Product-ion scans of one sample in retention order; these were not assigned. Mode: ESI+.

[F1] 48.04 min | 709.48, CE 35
261.32; 5 | 345.04; 6
355.04; 5 | 432.00; 4
453.24; 10 | 479.61; 7
500.29; 12 | 523.52; 6
577.42; 8 | 592.42; 14
596.93; 68 | 597.59; 100
611.33; 7 | 615.35; 8
638.42; 8 | 691.03; 16
691.68; 20 | 709.15; 6

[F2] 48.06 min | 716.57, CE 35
308.15; 2 | 345.30; 2
365.28; 2 | 435.16; 2
439.06; 2 | 459.33; 3
465.16; 23 | 466.31; 36
491.32; 46 | 492.24; 100
493.37; 3 | 554.40; 11
573.35; 4 | 608.44; 2
634.59; 3 | 684.56; 2
697.91; 5 | 699.35; 5

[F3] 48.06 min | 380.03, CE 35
311.95; 100

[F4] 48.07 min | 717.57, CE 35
243.04; 10 | 415.17; 10
445.89; 17 | 466.29; 74
467.36; 15 | 491.65; 29
492.34; 43 | 493.37; 100
537.42; 9 | 555.74; 11
574.53; 18 | 597.50; 13
599.59; 13 | 605.48; 39
619.44; 42 | 629.59; 11
682.09; 10 | 699.52; 32

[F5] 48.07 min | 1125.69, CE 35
864.43; 2 | 865.52; 2
899.48; 1 | 900.63; 2
994.96; 2 | 995.79; 6
996.63; 5 | 1038.58; 2
1039.65; 4 | 1063.46; 2
1066.60; 54 | 1067.64; 100
1068.71; 2 | 1096.56; 2
1097.65; 3 | 1106.64; 12
1107.61; 28

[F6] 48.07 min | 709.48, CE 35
332.28; 7 | 336.19; 7
361.46; 5 | 395.08; 8
413.32; 8 | 510.61; 8
537.15; 5 | 540.04; 7
579.35; 8 | 587.65; 6
592.31; 8 | 597.50; 100
611.52; 18 | 613.99; 8
629.71; 11 | 638.54; 8
691.49; 7 | 694.86; 5

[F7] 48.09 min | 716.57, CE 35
238.36; 3 | 284.16; 4
288.58; 3 | 408.29; 3
418.36; 5 | 437.33; 3
465.22; 18 | 466.20; 36
491.26; 58 | 492.27; 100
493.36; 8 | 500.03; 5
554.54; 14 | 555.20; 4
573.65; 10 | 603.38; 4
680.48; 3 | 698.20; 3

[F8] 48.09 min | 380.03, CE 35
311.92; 100

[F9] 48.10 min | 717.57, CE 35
326.73; 16 | 379.02; 10
436.33; 10 | 466.68; 34
467.40; 13 | 491.06; 27
492.43; 100 | 493.28; 66
531.36; 17 | 547.96; 17
555.13; 34 | 574.46; 38
605.37; 65 | 619.30; 41
636.42; 9 | 685.26; 11
699.24; 19 | 702.94; 9

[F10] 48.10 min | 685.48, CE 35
279.23; 18 | 310.06; 19
323.39; 15 | 373.37; 49
407.42; 24 | 426.29; 36
453.30; 18 | 473.09; 13
524.24; 21 | 559.89; 32
573.55; 100 | 587.20; 51
601.88; 81 | 617.49; 15
627.62; 20 | 631.26; 16
653.23; 66 | 654.51; 40

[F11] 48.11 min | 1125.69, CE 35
864.59; 2 | 865.50; 2
882.54; 1 | 899.58; 1
950.61; 1 | 995.60; 5
996.56; 7 | 1038.71; 2
1039.64; 3 | 1063.85; 2
1066.61; 68 | 1067.63; 100
1068.70; 1 | 1096.52; 2
1097.66; 4 | 1106.59; 15
1107.67; 26

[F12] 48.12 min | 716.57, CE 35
207.16; 4 | 314.64; 11
428.87; 8 | 449.28; 4
465.24; 24 | 466.31; 45
491.31; 88 | 492.24; 100
493.26; 8 | 501.47; 2
503.45; 5 | 519.64; 2
534.23; 2 | 536.68; 10
554.53; 18 | 573.64; 3
604.45; 15 | 621.65; 5

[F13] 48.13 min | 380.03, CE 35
311.90; 100

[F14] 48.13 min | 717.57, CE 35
297.19; 20 | 342.18; 22
371.80; 41 | 456.22; 19
466.36; 20 | 492.40; 62
493.29; 100 | 555.02; 47
555.93; 33 | 574.25; 32
576.29; 25 | 599.65; 36
600.47; 51 | 605.06; 51
605.73; 24 | 619.47; 86
673.72; 49 | 699.58; 35

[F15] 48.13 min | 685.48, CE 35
328.81; 44 | 333.48; 28
350.23; 24 | 385.16; 41
390.51; 30 | 391.51; 67
426.15; 34 | 471.51; 26
499.39; 36 | 555.29; 47
565.61; 52 | 587.85; 100
623.57; 37 | 625.61; 61
626.55; 46 | 627.18; 22
628.51; 23 | 668.07; 32

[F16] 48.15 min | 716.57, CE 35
335.40; 5 | 445.22; 7
465.42; 21 | 466.21; 26
491.36; 43 | 492.24; 100
536.28; 16 | 553.65; 8
554.34; 45 | 573.36; 34
575.45; 17 | 598.50; 5
604.66; 10 | 608.18; 6
618.72; 13 | 680.44; 6
685.62; 11 | 698.70; 5

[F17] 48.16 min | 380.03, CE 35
311.91; 100

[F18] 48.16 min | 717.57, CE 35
425.22; 8 | 428.77; 8
463.00; 10 | 466.14; 8
492.60; 18 | 493.38; 33
519.19; 19 | 554.81; 26
555.64; 30 | 574.46; 55
580.76; 16 | 597.73; 11
599.80; 9 | 605.46; 100
619.51; 41 | 655.97; 8
675.52; 15 | 699.43; 19

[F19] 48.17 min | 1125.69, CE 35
864.51; 2 | 865.39; 1
899.42; 3 | 900.52; 2
950.62; 1 | 994.46; 1
995.59; 6 | 996.74; 8
1038.69; 2 | 1039.69; 6
1063.54; 2 | 1066.54; 96
1067.58; 100 | 1068.63; 1
1096.55; 3 | 1097.71; 4
1106.64; 22 | 1107.65; 27

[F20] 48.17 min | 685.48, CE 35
213.22; 31 | 257.32; 18
308.14; 12 | 317.17; 90
331.54; 51 | 391.43; 18
407.21; 20 | 415.29; 18
429.01; 18 | 473.02; 33
474.16; 32 | 488.70; 14
555.44; 27 | 573.22; 98
587.77; 18 | 605.68; 15
627.39; 43 | 666.62; 100

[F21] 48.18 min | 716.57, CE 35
335.27; 5 | 349.16; 5
357.65; 5 | 392.63; 9
437.35; 11 | 465.09; 10
466.30; 21 | 491.37; 65
492.30; 100 | 493.41; 11
554.33; 59 | 573.50; 20
618.29; 13 | 631.20; 8
645.59; 5 | 646.83; 5
673.32; 17 | 680.57; 5

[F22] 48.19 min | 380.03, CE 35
311.96; 100

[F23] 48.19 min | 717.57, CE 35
259.24; 13 | 281.14; 19
338.95; 11 | 393.29; 13
423.33; 10 | 439.29; 16
444.92; 10 | 460.98; 13
466.14; 15 | 467.35; 17
491.55; 12 | 492.41; 18
493.34; 15 | 555.46; 50
574.43; 46 | 605.53; 48
619.39; 100 | 699.28; 28

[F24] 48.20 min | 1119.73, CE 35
341.53; 19 | 602.22; 19
640.62; 21 | 654.46; 21
895.39; 22 | 896.43; 28
914.57; 18 | 930.62; 23
948.46; 22 | 962.59; 39
1000.17; 17 | 1008.78; 32
1061.58; 22 | 1075.52; 72
1089.46; 29 | 1091.74; 100
1092.56; 23 | 1102.52; 20

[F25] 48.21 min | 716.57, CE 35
305.34; 9 | 308.09; 24
359.33; 19 | 464.70; 46
466.22; 18 | 491.31; 72
492.41; 61 | 518.71; 12
554.33; 100 | 575.20; 17
596.88; 11 | 602.55; 13
603.38; 7 | 618.76; 30
630.31; 12 | 684.30; 10
684.92; 9 | 698.61; 41

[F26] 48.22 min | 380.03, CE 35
311.89; 100

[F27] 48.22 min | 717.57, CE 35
281.19; 17 | 315.34; 16
407.62; 21 | 445.66; 27
467.41; 26 | 493.46; 21
503.65; 15 | 554.76; 26
555.55; 79 | 563.56; 19
574.38; 23 | 597.60; 18
599.58; 35 | 605.47; 100
619.36; 98 | 672.82; 21
689.50; 16 | 699.47; 43

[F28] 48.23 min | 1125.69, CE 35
864.54; 3 | 899.55; 2
900.64; 1 | 949.57; 1
994.91; 1 | 995.61; 6
996.60; 5 | 1038.57; 3
1039.57; 3 | 1062.72; 1
1063.77; 2 | 1066.61; 100
1067.63; 80 | 1096.64; 3
1097.62; 3 | 1106.61; 23
1107.63; 21

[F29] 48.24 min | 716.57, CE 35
249.07; 12 | 328.43; 15
334.11; 12 | 466.34; 82
467.25; 29 | 471.14; 30
491.82; 96 | 492.49; 100
503.23; 23 | 554.40; 91
573.66; 24 | 575.16; 19
575.82; 47 | 589.67; 10
600.43; 43 | 604.58; 16
618.58; 29 | 686.16; 17

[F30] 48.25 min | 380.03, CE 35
311.92; 100

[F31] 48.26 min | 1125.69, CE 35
864.55; 3 | 865.55; 1
899.44; 2 | 900.49; 1
967.65; 1 | 995.60; 8
996.55; 6 | 1038.59; 3
1039.60; 3 | 1063.67; 1
1066.59; 86 | 1067.65; 100
1096.68; 3 | 1097.65; 3
1106.62; 20 | 1107.61; 27

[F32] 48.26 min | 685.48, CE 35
275.46; 37 | 303.51; 16
316.92; 27 | 431.29; 26
441.21; 47 | 502.19; 17
520.64; 17 | 535.02; 17
538.13; 21 | 573.45; 100
583.52; 20 | 587.46; 23
605.80; 18 | 625.30; 24
642.49; 19 | 643.10; 17
644.17; 24 | 666.65; 51

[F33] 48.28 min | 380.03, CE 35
311.91; 100

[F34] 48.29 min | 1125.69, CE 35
864.57; 2 | 899.47; 2
900.63; 1 | 949.74; 1
994.86; 2 | 995.65; 8
996.73; 6 | 1038.71; 3
1039.67; 3 | 1062.78; 2
1063.82; 1 | 1065.98; 13
1066.71; 100 | 1067.63; 81
1096.58; 4 | 1097.62; 4
1106.59; 25 | 1107.65; 23

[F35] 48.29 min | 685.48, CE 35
334.54; 15 | 348.06; 14
351.59; 11 | 403.85; 22
404.97; 21 | 425.67; 11
456.51; 12 | 476.46; 27
523.54; 11 | 563.69; 18
573.37; 100 | 583.26; 12
625.39; 56 | 626.57; 21
627.59; 12 | 630.43; 24
641.95; 64 | 667.40; 27

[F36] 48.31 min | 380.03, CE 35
311.90; 100

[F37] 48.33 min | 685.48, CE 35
294.55; 12 | 313.27; 12
315.41; 14 | 317.10; 15
378.88; 15 | 399.40; 11
476.16; 11 | 483.15; 38
561.61; 21 | 573.37; 100
582.50; 22 | 587.55; 27
599.59; 17 | 625.35; 19
626.31; 16 | 627.61; 37
666.75; 48 | 668.68; 27

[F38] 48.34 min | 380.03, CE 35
311.92; 100

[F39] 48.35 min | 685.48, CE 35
227.39; 23 | 261.62; 56
281.49; 27 | 361.28; 31
423.40; 23 | 425.56; 43
429.12; 27 | 437.60; 31
445.01; 30 | 511.49; 42
556.99; 48 | 573.32; 100
587.54; 32 | 609.26; 39
624.42; 40 | 625.50; 46
667.22; 58 | 668.19; 59

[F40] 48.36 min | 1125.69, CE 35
864.55; 2 | 865.60; 1
899.57; 1 | 900.62; 1
949.53; 1 | 995.63; 8
996.61; 5 | 1038.53; 4
1039.65; 4 | 1062.73; 2
1063.77; 2 | 1066.60; 100
1067.65; 83 | 1068.67; 1
1096.61; 4 | 1097.71; 4
1106.65; 24 | 1107.66; 22

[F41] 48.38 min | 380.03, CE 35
311.94; 100

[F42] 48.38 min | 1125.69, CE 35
864.60; 2 | 865.58; 2
899.55; 1 | 950.66; 2
967.57; 1 | 994.81; 1
995.60; 7 | 996.59; 6
1038.49; 3 | 1039.59; 3
1062.70; 2 | 1063.64; 1
1066.58; 100 | 1067.62; 90
1096.64; 4 | 1097.63; 3
1106.61; 19 | 1107.65; 26

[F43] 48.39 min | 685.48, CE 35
250.95; 6 | 257.43; 10
319.51; 7 | 329.33; 10
387.22; 11 | 472.89; 6
518.39; 12 | 545.71; 6
573.60; 100 | 587.54; 23
597.60; 21 | 605.70; 8
625.50; 34 | 626.37; 7
640.51; 8 | 642.54; 28
666.82; 19 | 667.67; 17

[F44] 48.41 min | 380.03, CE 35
311.94; 100

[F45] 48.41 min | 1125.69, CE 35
864.57; 2 | 865.55; 1
899.66; 1 | 900.65; 1
995.00; 1 | 995.83; 5
996.65; 7 | 1038.64; 2
1039.63; 4 | 1063.74; 2
1066.04; 9 | 1066.83; 63
1067.68; 100 | 1068.59; 2
1096.55; 1 | 1097.85; 3
1106.57; 12 | 1107.65; 30

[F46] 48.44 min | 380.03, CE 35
311.94; 100

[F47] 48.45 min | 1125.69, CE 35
864.70; 2 | 865.56; 2
899.56; 2 | 900.71; 2
950.63; 1 | 995.65; 8
996.62; 6 | 1038.60; 3
1039.64; 4 | 1063.79; 1
1066.58; 100 | 1067.61; 94
1068.63; 1 | 1096.62; 3
1097.71; 3 | 1106.11; 2
1106.72; 23 | 1107.69; 28

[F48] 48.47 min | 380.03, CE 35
311.95; 100

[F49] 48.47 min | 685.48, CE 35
263.06; 13 | 317.38; 15
377.66; 8 | 407.01; 14
411.05; 13 | 429.93; 7
447.12; 8 | 475.27; 13
486.26; 11 | 508.68; 10
558.31; 7 | 573.43; 100
587.37; 21 | 617.03; 32
621.05; 10 | 625.48; 16
666.78; 29 | 667.84; 17

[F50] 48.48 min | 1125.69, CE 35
864.45; 2 | 865.43; 2
899.40; 3 | 900.57; 1
995.57; 9 | 996.55; 6
1038.65; 4 | 1039.73; 4
1063.79; 2 | 1066.07; 17
1066.80; 93 | 1067.67; 100
1068.60; 1 | 1079.65; 1
1096.66; 4 | 1097.67; 4
1106.63; 21 | 1107.63; 33

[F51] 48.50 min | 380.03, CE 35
311.94; 100

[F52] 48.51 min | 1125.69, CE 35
863.72; 1 | 864.51; 2
865.49; 2 | 899.62; 1
900.59; 1 | 995.61; 7
996.67; 7 | 1038.73; 4
1039.66; 2 | 1062.72; 1
1063.72; 1 | 1066.59; 100
1067.62; 83 | 1096.68; 4
1097.71; 3 | 1106.63; 21
1107.73; 19

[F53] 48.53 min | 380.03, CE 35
311.91; 100

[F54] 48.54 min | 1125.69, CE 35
864.55; 1 | 865.55; 1
899.48; 2 | 900.60; 2
950.64; 2 | 995.10; 2
995.82; 5 | 996.64; 7
1038.58; 2 | 1039.63; 4
1063.76; 2 | 1066.08; 15
1066.83; 79 | 1067.67; 100
1096.69; 2 | 1097.65; 5
1106.63; 16 | 1107.72; 31

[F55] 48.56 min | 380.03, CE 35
311.96; 100

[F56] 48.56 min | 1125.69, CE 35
864.53; 1 | 865.61; 1
882.49; 1 | 899.56; 1
995.04; 3 | 995.67; 6
996.63; 5 | 1038.10; 1
1038.80; 3 | 1039.68; 3
1063.70; 2 | 1065.93; 11
1066.69; 100 | 1067.61; 79
1096.63; 4 | 1097.69; 3
1106.63; 26 | 1107.64; 21

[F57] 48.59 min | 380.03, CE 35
311.94; 100

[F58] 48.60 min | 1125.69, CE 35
864.53; 2 | 865.44; 2
899.62; 1 | 900.64; 1
995.62; 4 | 996.59; 8
1038.80; 2 | 1039.71; 4
1063.61; 2 | 1065.76; 6
1066.73; 66 | 1067.63; 100
1068.61; 2 | 1096.49; 1
1097.65; 4 | 1106.64; 11
1107.66; 31

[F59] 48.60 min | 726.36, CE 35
241.28; 14 | 315.27; 57
371.39; 15 | 479.41; 18
485.41; 28 | 564.68; 13
582.50; 18 | 613.35; 100
614.65; 15 | 622.75; 15
631.41; 28 | 640.60; 13
641.41; 13 | 665.82; 27
700.59; 27 | 707.49; 30
708.26; 47 | 710.40; 18

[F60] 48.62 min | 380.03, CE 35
311.96; 100

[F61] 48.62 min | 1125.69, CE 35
864.53; 2 | 899.68; 1
949.59; 1 | 994.96; 2
995.70; 5 | 996.70; 4
1038.68; 3 | 1039.65; 2
1062.68; 1 | 1063.80; 1
1066.63; 100 | 1067.60; 63
1096.57; 3 | 1097.71; 2
1106.59; 23 | 1107.62; 16

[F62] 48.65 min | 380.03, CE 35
311.91; 100

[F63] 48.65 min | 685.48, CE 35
227.48; 47 | 330.34; 36
337.26; 28 | 395.05; 31
407.71; 29 | 408.39; 36
427.34; 21 | 473.18; 27
476.46; 100 | 555.33; 44
557.37; 54 | 573.86; 22
587.71; 52 | 601.56; 23
626.16; 53 | 627.51; 33
667.11; 60 | 667.73; 28

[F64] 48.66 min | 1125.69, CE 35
864.49; 2 | 865.50; 2
900.61; 1 | 950.68; 1
995.44; 3 | 996.55; 6
1038.49; 2 | 1039.70; 3
1062.98; 1 | 1063.77; 1
1066.55; 45 | 1067.60; 100
1068.55; 1 | 1096.80; 2
1097.76; 3 | 1106.67; 8
1107.66; 23

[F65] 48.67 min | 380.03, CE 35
311.94; 100

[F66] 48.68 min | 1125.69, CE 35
864.49; 3 | 865.45; 2
882.59; 1 | 899.75; 1
950.72; 1 | 994.55; 1
995.56; 6 | 996.65; 6
1038.62; 4 | 1039.59; 3
1063.72; 2 | 1066.63; 92
1067.66; 100 | 1068.61; 2
1096.61; 3 | 1097.65; 4
1106.62; 21 | 1107.63; 29

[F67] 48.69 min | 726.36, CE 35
371.47; 24 | 386.38; 19
393.55; 23 | 471.42; 14
487.24; 21 | 515.36; 23
576.60; 15 | 597.64; 19
611.30; 29 | 613.37; 60
614.51; 60 | 616.23; 25
627.14; 100 | 628.69; 45
680.77; 20 | 706.75; 20
707.49; 63 | 708.54; 44

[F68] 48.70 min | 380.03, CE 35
311.96; 100

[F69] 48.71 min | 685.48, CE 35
262.55; 46 | 317.35; 29
363.65; 31 | 367.20; 33
407.37; 46 | 414.03; 42
432.46; 51 | 470.44; 34
474.30; 58 | 477.24; 48
523.48; 52 | 573.46; 100
574.41; 27 | 587.32; 70
621.80; 40 | 626.95; 89
642.00; 33 | 667.13; 33

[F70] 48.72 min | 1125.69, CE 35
864.48; 2 | 865.53; 1
899.59; 2 | 900.51; 1
949.54; 1 | 995.62; 8
996.53; 6 | 1038.57; 4
1039.59; 2 | 1062.67; 2
1063.76; 1 | 1066.61; 100
1067.62; 73 | 1096.70; 4
1097.80; 2 | 1106.63; 23
1107.65; 19

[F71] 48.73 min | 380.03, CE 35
311.93; 100

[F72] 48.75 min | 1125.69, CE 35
864.71; 2 | 865.61; 2
899.55; 2 | 900.56; 2
995.62; 5 | 996.58; 8
1038.65; 2 | 1039.58; 5
1063.65; 2 | 1065.96; 10
1066.82; 79 | 1067.67; 100
1068.57; 2 | 1096.58; 3
1097.65; 5 | 1106.04; 1
1106.65; 13 | 1107.65; 34

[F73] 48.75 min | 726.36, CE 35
275.36; 45 | 311.40; 16
512.89; 21 | 515.45; 8
529.25; 14 | 559.45; 8
592.32; 19 | 613.21; 85
614.85; 27 | 619.59; 16
627.59; 25 | 628.28; 14
631.56; 26 | 683.97; 9
698.30; 23 | 707.66; 100
709.59; 12 | 710.82; 12

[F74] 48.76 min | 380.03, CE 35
311.93; 100

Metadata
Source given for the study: Brassica oleracea var. capitata
MS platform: LTQ-FT (Thermo Fisher Scientific)
Run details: cultivar: Satsukiou; organism: Brassica oleracea var. capitata; tissue: leaf
Study: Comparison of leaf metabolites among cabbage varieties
